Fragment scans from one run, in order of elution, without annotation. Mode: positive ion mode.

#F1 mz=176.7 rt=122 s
m [10-30%]: m/z 101.8 / 105.8 / 111.1 / 120.8 / 131.8 / 142.8 / 155.7 / 176.7
s [30-70%]: m/z 134.7 / 138.7 / 140.7 / 158.7 / 174.7
vs [>70%]: m/z 156.7

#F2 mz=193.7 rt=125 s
m [10-30%]: m/z 79.0 / 148.9 / 154.7
s [30-70%]: m/z 116.7 / 118.9 / 136.8 / 138.7 / 138.8 / 140.7 / 149.8 / 163.7 / 174.7 / 180.6
vs [>70%]: m/z 134.7

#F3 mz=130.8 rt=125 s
w [<10%]: m/z 93.5 / 111.3
s [30-70%]: m/z 46.2 / 67.3 / 68.1 / 89.8 / 111.5 / 118.7
vs [>70%]: m/z 116.7

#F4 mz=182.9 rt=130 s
s [30-70%]: m/z 88.8 / 97.8 / 98.8 / 102.8 / 115.8 / 116.7 / 125.8 / 134.7 / 141.7 / 174.7
vs [>70%]: m/z 106.8 / 133.8 / 138.7 / 142.8

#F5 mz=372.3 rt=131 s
s [30-70%]: m/z 188.6 / 253.9 / 258.6 / 263.5 / 290.9 / 318.4 / 332.4 / 336.4 / 338.3 / 350.3 / 355.3 / 356.3 / 372.3
vs [>70%]: m/z 354.3

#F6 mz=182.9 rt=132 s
m [10-30%]: m/z 89.3 / 96.8 / 98.3 / 134.7 / 152.7
s [30-70%]: m/z 49.4 / 97.8 / 106.8 / 116.7 / 116.8 / 143.8 / 154.7
vs [>70%]: m/z 124.8 / 142.8

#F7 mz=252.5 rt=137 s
m [10-30%]: m/z 94.6 / 106.8 / 163.7 / 180.9 / 206.6 / 232.6
s [30-70%]: m/z 62.9 / 199.6 / 236.6 / 246.5 / 252.5
vs [>70%]: m/z 198.6 / 216.6 / 234.6

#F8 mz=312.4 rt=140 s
s [30-70%]: m/z 160.6 / 180.7 / 216.0 / 216.5 / 227.5 / 258.5 / 260.5 / 277.5 / 290.4 / 294.5 / 300.4 / 300.9
vs [>70%]: m/z 276.5 / 294.4

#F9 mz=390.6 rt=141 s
s [30-70%]: m/z 52.7 / 101.8 / 120.8 / 184.7 / 282.8 / 298.4 / 309.4 / 318.3 / 328.8 / 341.3 / 354.3 / 367.3
vs [>70%]: m/z 148.8 / 388.6

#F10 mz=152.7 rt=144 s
m [10-30%]: m/z 48.7 / 76.7 / 113.3 / 118.7 / 137.3
s [30-70%]: m/z 116.7
vs [>70%]: m/z 134.7 / 152.7

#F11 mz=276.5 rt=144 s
m [10-30%]: m/z 134.7 / 178.7 / 218.6
s [30-70%]: m/z 116.7 / 118.3 / 152.7 / 180.6 / 180.7 / 194.6 / 212.6 / 216.6 / 253.0 / 270.5
vs [>70%]: m/z 234.6

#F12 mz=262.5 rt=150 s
s [30-70%]: m/z 132.8 / 134.7 / 142.2 / 157.8 / 164.7 / 185.7 / 232.5 / 232.6 / 236.6 / 241.6 / 245.5 / 246.6 / 252.5
vs [>70%]: m/z 234.6

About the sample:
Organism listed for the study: Bryozoans and Tunicates
MS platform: maXis
Study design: Benthic interaction samples (mostly bryozoans and tunicates) were collected from ARMS plates in Moorea.
Preparation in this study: Extracted with ethyl acetate and methanol; UPLC-MS/MS on a Bruker maXis qTOF.
Run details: method: UPLC-MS/MS qTOF maXis; extract: ethyl acetate and methanol; setting: ARMS plates, Moorea, Pacific Ocean
Title: Moorea Interactions 2014 UPLC-MS/MS qTOF Maxis
